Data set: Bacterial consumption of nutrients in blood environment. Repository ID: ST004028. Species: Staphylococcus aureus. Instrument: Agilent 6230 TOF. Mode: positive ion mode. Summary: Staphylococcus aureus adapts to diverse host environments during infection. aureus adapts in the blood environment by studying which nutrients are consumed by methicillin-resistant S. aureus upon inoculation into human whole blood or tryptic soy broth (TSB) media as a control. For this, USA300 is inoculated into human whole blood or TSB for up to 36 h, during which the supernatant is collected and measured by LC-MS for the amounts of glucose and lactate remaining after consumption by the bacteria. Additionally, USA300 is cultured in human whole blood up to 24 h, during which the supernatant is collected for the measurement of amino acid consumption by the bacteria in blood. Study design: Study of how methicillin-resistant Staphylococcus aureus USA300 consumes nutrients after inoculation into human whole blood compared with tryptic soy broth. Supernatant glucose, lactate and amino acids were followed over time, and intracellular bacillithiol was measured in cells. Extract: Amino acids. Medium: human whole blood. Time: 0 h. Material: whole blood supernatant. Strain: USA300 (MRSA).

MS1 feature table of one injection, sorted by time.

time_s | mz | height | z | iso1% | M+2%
12 | 413.296 | 1.3e4 | - | - | -
12 | 458.368 | 9.4e3 | - | - | -
15 | 452.387 | 7.8e3 | - | - | -
16 | 408.345 | 1.2e4 | - | - | -
19 | 293.178 | 1.1e4 | - | - | -
21 | 546.413 | 8.2e3 | - | - | -
26 | 256.180 | 1.1e4 | - | - | -
28 | 260.172 | 8.3e3 | - | - | -
30 | 422.310 | 8.8e3 | - | - | -
30 | 426.222 | 8.5e3 | - | - | -
31 | 580.351 | 8.0e3 | - | - | -
33 | 90.087 | 1.0e4 | - | - | -
33 | 280.159 | 8.9e3 | - | - | -
34 | 408.348 | 1.0e4 | - | - | -
35 | 881.363 | 1.1e4 | - | - | -
36 | 341.273 | 1.2e4 | - | - | -
36 | 151.103 | 1.2e4 | - | - | -
37 | 90.085 | 1.0e4 | - | - | -
37 | 426.214 | 9.0e3 | - | - | -
39 | 90.089 | 1.0e4 | - | - | -
39 | 485.275 | 1.0e4 | - | - | -
40 | 139.117 | 3.6e4 | - | - | -
40 | 881.337 | 1.1e4 | - | - | -
43 | 274.015 | 8.5e3 | - | - | -
43 | 289.994 | 8.3e3 | - | - | -
44 | 248.964 | 1.0e4 | - | - | -
44 | 232.990 | 9.9e3 | - | - | -
44 | 244.011 | 7.8e3 | - | - | -
45 | 438.030 | 2.1e4 | - | - | -
45 | 433.075 | 1.8e4 | - | - | -
45 | 454.005 | 1.4e4 | - | - | -
45 | 149.114 | 1.4e4 | - | - | -
45 | 228.033 | 1.0e4 | - | - | -
46 | 223.081 | 2.3e4 | - | - | -
47 | 232.031 | 1.0e4 | - | - | -
47 | 416.049 | 8.3e3 | - | - | -
47 | 249.059 | 8.2e3 | - | - | -
49 | 365.170 | 1.5e4 | - | - | -
49 | 173.120 | 1.1e4 | - | - | -
49 | 319.248 | 8.3e3 | - | - | -
50 | 206.142 | 1.6e4 | - | - | -
50 | 265.103 | 1.6e4 | - | - | -
50 | 426.197 | 1.5e4 | - | - | -
50 | 519.354 | 1.4e4 | - | - | -
50 | 241.120 | 1.1e4 | - | - | -
50 | 285.100 | 1.0e4 | - | - | -
50 | 419.314 | 9.2e3 | - | - | -
50 | 361.232 | 9.0e3 | - | - | -
50 | 413.323 | 8.6e3 | - | - | -
50 | 213.152 | 8.1e3 | - | - | -
50 | 237.156 | 7.8e3 | - | - | -
51 | 447.336 | 3.8e4 | 1 | 34 | -
51 | 151.113 | 1.1e4 | - | - | -
51 | 350.148 | 1.1e4 | - | - | -
52 | 644.555 | 1.1e4 | - | - | -
52 | 239.163 | 9.2e3 | - | - | -
52 | 256.180 | 8.1e3 | - | - | -
52 | 408.183 | 8.0e3 | - | - | -
53 | 548.356 | 1.8e4 | - | - | -
53 | 666.689 | 1.7e4 | 1 | 49 | -
53 | 179.161 | 1.6e4 | - | - | -
53 | 607.348 | 1.5e4 | - | - | -
53 | 534.346 | 1.5e4 | - | - | -
53 | 881.278 | 1.1e4 | - | - | -
54 | 538.344 | 3.9e4 | - | - | -
54 | 416.319 | 2.4e4 | 1 | 35 | -
54 | 496.308 | 2.1e4 | - | - | -
54 | 608.379 | 1.2e4 | 1 | 48 | -
54 | 108.082 | 9.2e3 | - | - | -
55 | 149.119 | 2.3e4 | - | - | -
55 | 165.146 | 1.6e4 | - | - | -
55 | 71.050 | 1.5e4 | - | - | -
55 | 53.003 | 1.1e4 | - | - | -
55 | 136.115 | 1.1e4 | - | - | -
55 | 195.133 | 1.1e4 | - | - | -
55 | 91.075 | 1.0e4 | - | - | -
55 | 76.046 | 9.9e3 | - | - | -
55 | 272.259 | 9.5e3 | - | - | -
57 | 696.347 | 2.4e4 | - | - | -
57 | 637.314 | 2.3e4 | - | - | -
57 | 695.353 | 1.2e4 | - | - | -
58 | 573.450 | 4.8e4 | 1 | 41 | -
58 | 592.477 | 4.7e4 | - | - | -
58 | 315.258 | 4.5e4 | 1 | 25 | -
58 | 547.430 | 3.9e4 | - | - | -
58 | 569.467 | 3.6e4 | 1 | 59 | -
58 | 558.464 | 3.4e4 | - | - | -
58 | 610.503 | 3.4e4 | - | - | -
58 | 571.478 | 3.3e4 | - | - | -
58 | 611.490 | 3.0e4 | - | - | -
58 | 543.415 | 2.8e4 | 1 | 46 | -
58 | 174.135 | 2.4e4 | - | - | -
58 | 607.455 | 2.4e4 | - | - | -
58 | 474.343 | 1.9e4 | - | - | -
58 | 608.478 | 1.6e4 | - | - | -
58 | 703.488 | 1.4e4 | - | - | -
58 | 572.473 | 1.4e4 | - | - | -
59 | 451.375 | 4.6e4 | 1 | 40 | 46
59 | 536.415 | 4.1e4 | - | - | -
59 | 113.132 | 3.9e4 | - | - | -
59 | 509.393 | 3.9e4 | - | - | -
59 | 565.446 | 3.7e4 | - | - | -
59 | 457.333 | 3.5e4 | - | - | -
59 | 459.340 | 3.5e4 | - | - | -
59 | 549.445 | 3.4e4 | - | - | -
59 | 481.364 | 3.3e4 | - | - | -
59 | 567.460 | 3.3e4 | - | - | -
59 | 636.473 | 3.2e4 | - | - | -
59 | 819.525 | 3.1e4 | - | - | -
59 | 634.465 | 3.0e4 | - | - | -
59 | 71.085 | 3.0e4 | - | - | -
59 | 529.401 | 2.9e4 | - | - | -
59 | 261.203 | 2.8e4 | - | - | -
59 | 601.477 | 2.5e4 | - | - | -
59 | 518.383 | 2.5e4 | - | - | -
59 | 511.398 | 2.4e4 | - | - | -
59 | 528.418 | 2.4e4 | - | - | -
59 | 466.367 | 2.4e4 | - | - | -
59 | 479.369 | 2.1e4 | - | - | -
59 | 484.393 | 2.0e4 | - | - | -
59 | 637.485 | 1.9e4 | - | - | -
59 | 556.446 | 1.9e4 | - | - | -
59 | 510.403 | 1.9e4 | - | - | -
59 | 600.475 | 1.8e4 | - | - | -
59 | 405.370 | 1.8e4 | - | - | -
59 | 602.478 | 1.6e4 | - | - | -
59 | 164.091 | 1.6e4 | - | - | -
59 | 554.447 | 1.5e4 | - | - | -
60 | 405.265 | 4.8e4 | - | - | -
60 | 389.274 | 4.5e4 | 1 | 30 | -
60 | 405.207 | 4.4e4 | - | - | -
60 | 461.343 | 4.2e4 | - | - | -
60 | 335.228 | 4.2e4 | - | - | -
60 | 463.352 | 3.9e4 | - | - | -
60 | 515.396 | 3.2e4 | - | - | -
60 | 380.205 | 3.0e4 | - | - | -
60 | 485.374 | 3.0e4 | 1 | 40 | -
60 | 311.109 | 3.0e4 | - | - | -
60 | 292.078 | 2.7e4 | - | - | -
60 | 427.244 | 2.7e4 | - | - | -
60 | 644.451 | 2.6e4 | - | - | -
60 | 483.378 | 2.1e4 | - | - | -
60 | 403.260 | 2.1e4 | - | - | -
60 | 552.447 | 1.8e4 | - | - | -
60 | 645.466 | 1.7e4 | - | - | -
60 | 647.466 | 1.3e4 | - | - | -
60 | 427.356 | 1.2e4 | - | - | -
60 | 500.383 | 1.1e4 | - | - | -
61 | 559.396 | 4.3e4 | - | - | -
61 | 631.453 | 3.5e4 | 1 | 45 | -
61 | 501.381 | 2.9e4 | 1 | 48 | -
61 | 475.358 | 2.8e4 | - | - | -
61 | 587.437 | 2.1e4 | - | - | -
61 | 513.384 | 1.8e4 | - | - | -
61 | 277.220 | 1.8e4 | - | - | -
61 | 306.252 | 1.5e4 | - | - | -
61 | 221.158 | 1.3e4 | - | - | -
62 | 419.314 | 4.2e4 | - | - | -
62 | 862.562 | 3.6e4 | - | - | -
62 | 295.240 | 3.4e4 | - | - | -
62 | 477.379 | 3.4e4 | - | - | -
62 | 609.474 | 2.3e4 | - | - | -
62 | 605.450 | 2.0e4 | - | - | -
62 | 629.444 | 1.9e4 | - | - | -
62 | 542.440 | 1.8e4 | - | - | -
62 | 258.212 | 1.7e4 | - | - | -
62 | 525.423 | 1.7e4 | - | - | -
62 | 649.461 | 1.4e4 | - | - | -
62 | 257.213 | 1.3e4 | - | - | -
63 | 994.740 | 3.7e4 | 1 | 59 | -
63 | 439.352 | 2.9e4 | - | - | -
63 | 508.407 | 2.9e4 | - | - | -
63 | 379.267 | 2.7e4 | - | - | -
63 | 992.726 | 2.5e4 | 1 | 71 | -
63 | 657.527 | 2.5e4 | 1 | 58 | -
63 | 354.338 | 2.2e4 | - | - | -
63 | 938.678 | 2.1e4 | - | - | -
63 | 497.411 | 2.0e4 | - | - | -
63 | 464.356 | 1.9e4 | - | - | -
63 | 782.536 | 1.8e4 | - | - | -
63 | 410.297 | 1.7e4 | - | - | -
63 | 225.218 | 1.7e4 | - | - | -
63 | 960.524 | 1.6e4 | - | - | -
63 | 665.459 | 1.1e4 | - | - | -
63 | 606.462 | 1.1e4 | - | - | -
64 | 312.165 | 4.8e4 | - | - | -
64 | 385.159 | 3.3e4 | - | - | -
64 | 319.274 | 3.1e4 | - | - | -
64 | 603.472 | 1.8e4 | - | - | -
64 | 140.077 | 1.7e4 | - | - | -
64 | 81.988 | 1.3e4 | - | - | -
65 | 281.171 | 3.6e4 | - | - | -
65 | 788.521 | 3.1e4 | - | - | -
65 | 599.294 | 1.7e4 | - | - | -
65 | 406.265 | 1.5e4 | - | - | -
66 | 642.429 | 4.4e4 | - | - | -
66 | 311.224 | 2.9e4 | - | - | -
66 | 287.233 | 2.8e4 | - | - | -
66 | 661.401 | 2.4e4 | - | - | -
66 | 337.222 | 1.9e4 | - | - | -
